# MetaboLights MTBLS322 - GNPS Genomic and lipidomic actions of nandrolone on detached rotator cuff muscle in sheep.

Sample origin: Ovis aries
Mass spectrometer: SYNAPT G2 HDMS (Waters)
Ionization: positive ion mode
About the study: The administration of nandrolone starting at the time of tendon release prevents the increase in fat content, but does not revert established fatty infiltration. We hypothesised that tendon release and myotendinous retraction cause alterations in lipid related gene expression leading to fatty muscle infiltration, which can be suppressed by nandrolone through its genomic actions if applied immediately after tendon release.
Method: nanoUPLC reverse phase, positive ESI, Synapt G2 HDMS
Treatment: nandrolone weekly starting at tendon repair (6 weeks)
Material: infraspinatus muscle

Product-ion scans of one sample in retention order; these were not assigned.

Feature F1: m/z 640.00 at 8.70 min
(81.0706 0.28)
(83.0499 0.10)
(85.0291 0.10)
(86.0971 0.34)
(91.0546 0.59)
(93.0704 0.15)
(95.0496 0.24)
(95.0860 0.14)
(97.0652 0.09)
(98.9758 0.30)
(98.9846 0.62)
(105.0704 0.13)
(116.9862 0.10)
(118.1231 0.11)
(119.0858 0.20)
(149.0235 0.55)
(170.1540 1.00)
(171.1574 0.09)

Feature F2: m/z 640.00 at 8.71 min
(81.0706 0.37)
(83.0499 0.13)
(85.0291 0.13)
(86.0971 0.52)
(89.0603 0.12)
(91.0546 0.84)
(93.0704 0.20)
(95.0497 0.33)
(95.0861 0.20)
(98.9758 0.42)
(98.9846 0.85)
(105.0704 0.18)
(116.9863 0.12)
(118.1229 0.14)
(119.0859 0.24)
(121.0286 0.12)
(149.0234 0.81)
(170.1540 1.00)

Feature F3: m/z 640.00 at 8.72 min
(81.0706 0.44)
(83.0498 0.14)
(85.0291 0.17)
(86.0972 0.65)
(89.0603 0.14)
(91.0546 1.00)
(93.0705 0.26)
(95.0497 0.48)
(95.0860 0.26)
(98.9758 0.50)
(98.9846 0.97)
(105.0452 0.13)
(105.0705 0.24)
(107.0860 0.14)
(118.1231 0.19)
(119.0858 0.38)
(149.0234 0.97)
(170.1541 0.91)

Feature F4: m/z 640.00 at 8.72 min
(81.0706 0.40)
(83.0499 0.17)
(86.0971 0.54)
(91.0546 0.93)
(93.0705 0.24)
(95.0496 0.35)
(95.0861 0.22)
(98.9758 0.55)
(98.9846 1.00)
(105.0704 0.23)
(107.0858 0.12)
(111.0446 0.12)
(116.9863 0.19)
(118.1230 0.18)
(119.0859 0.35)
(121.0287 0.14)
(149.0234 0.95)
(170.1540 0.81)

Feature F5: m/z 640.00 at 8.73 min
(81.0706 0.43)
(83.0499 0.14)
(85.0290 0.14)
(86.0971 0.56)
(89.0604 0.16)
(91.0546 0.95)
(93.0704 0.26)
(95.0496 0.41)
(95.0861 0.24)
(98.9758 0.54)
(98.9846 0.96)
(105.0703 0.27)
(107.0860 0.14)
(116.9863 0.18)
(118.1231 0.18)
(119.0859 0.35)
(149.0235 1.00)
(170.1540 0.71)

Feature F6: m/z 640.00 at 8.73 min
(81.0706 0.41)
(83.0499 0.15)
(85.0291 0.15)
(86.0972 0.56)
(91.0547 1.00)
(93.0704 0.27)
(95.0496 0.39)
(95.0860 0.25)
(98.9758 0.53)
(98.9846 0.84)
(105.0450 0.13)
(105.0704 0.22)
(116.9863 0.17)
(118.1230 0.17)
(119.0859 0.33)
(121.0287 0.13)
(149.0234 0.87)
(170.1540 0.65)

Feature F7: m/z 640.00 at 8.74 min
(81.0705 0.44)
(83.0498 0.18)
(85.0291 0.17)
(86.0971 0.59)
(91.0546 1.00)
(93.0704 0.26)
(95.0496 0.42)
(95.0861 0.25)
(98.9758 0.52)
(98.9846 0.91)
(101.0601 0.15)
(105.0704 0.24)
(107.0858 0.15)
(116.9863 0.18)
(118.1229 0.18)
(119.0859 0.39)
(149.0235 0.97)
(170.1540 0.61)

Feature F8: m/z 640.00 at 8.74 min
(81.0706 0.43)
(83.0499 0.14)
(86.0971 0.57)
(91.0547 1.00)
(93.0705 0.25)
(95.0497 0.40)
(95.0860 0.25)
(97.0653 0.14)
(98.9758 0.60)
(98.9846 0.81)
(101.0601 0.14)
(105.0703 0.21)
(116.9863 0.15)
(118.1229 0.16)
(119.0858 0.37)
(149.0234 0.86)
(170.1541 0.50)
(184.0735 0.13)

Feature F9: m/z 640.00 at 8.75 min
(81.0706 0.44)
(83.0499 0.17)
(85.0290 0.15)
(86.0971 0.62)
(89.0603 0.14)
(91.0546 1.00)
(93.0704 0.29)
(95.0496 0.38)
(95.0861 0.24)
(98.9758 0.54)
(98.9846 0.86)
(105.0703 0.22)
(107.0859 0.15)
(116.9863 0.17)
(118.1231 0.17)
(119.0859 0.40)
(149.0235 0.92)
(170.1540 0.49)

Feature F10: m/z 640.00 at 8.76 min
(81.0706 0.51)
(83.0499 0.16)
(85.0291 0.15)
(86.0972 0.65)
(91.0547 1.00)
(93.0705 0.26)
(95.0497 0.43)
(95.0861 0.28)
(97.0653 0.14)
(98.9757 0.52)
(98.9846 0.83)
(105.0702 0.20)
(107.0862 0.14)
(116.9864 0.19)
(118.1231 0.18)
(119.0859 0.38)
(149.0235 0.91)
(170.1541 0.49)

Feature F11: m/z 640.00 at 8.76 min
(81.0706 0.43)
(83.0499 0.13)
(85.0292 0.15)
(86.0971 0.56)
(91.0547 1.00)
(93.0704 0.24)
(95.0496 0.41)
(95.0860 0.26)
(98.9758 0.54)
(98.9846 0.75)
(105.0452 0.13)
(105.0703 0.22)
(107.0859 0.15)
(116.9863 0.18)
(118.1229 0.18)
(119.0859 0.38)
(149.0234 0.81)
(170.1539 0.45)

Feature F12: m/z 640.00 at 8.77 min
(81.0705 0.42)
(83.0498 0.16)
(85.0291 0.16)
(86.0971 0.55)
(91.0547 1.00)
(93.0704 0.28)
(95.0496 0.41)
(95.0861 0.23)
(98.9758 0.56)
(98.9846 0.86)
(105.0705 0.25)
(107.0860 0.14)
(115.0545 0.14)
(116.9863 0.20)
(118.1229 0.16)
(119.0859 0.46)
(149.0235 0.83)
(170.1540 0.42)
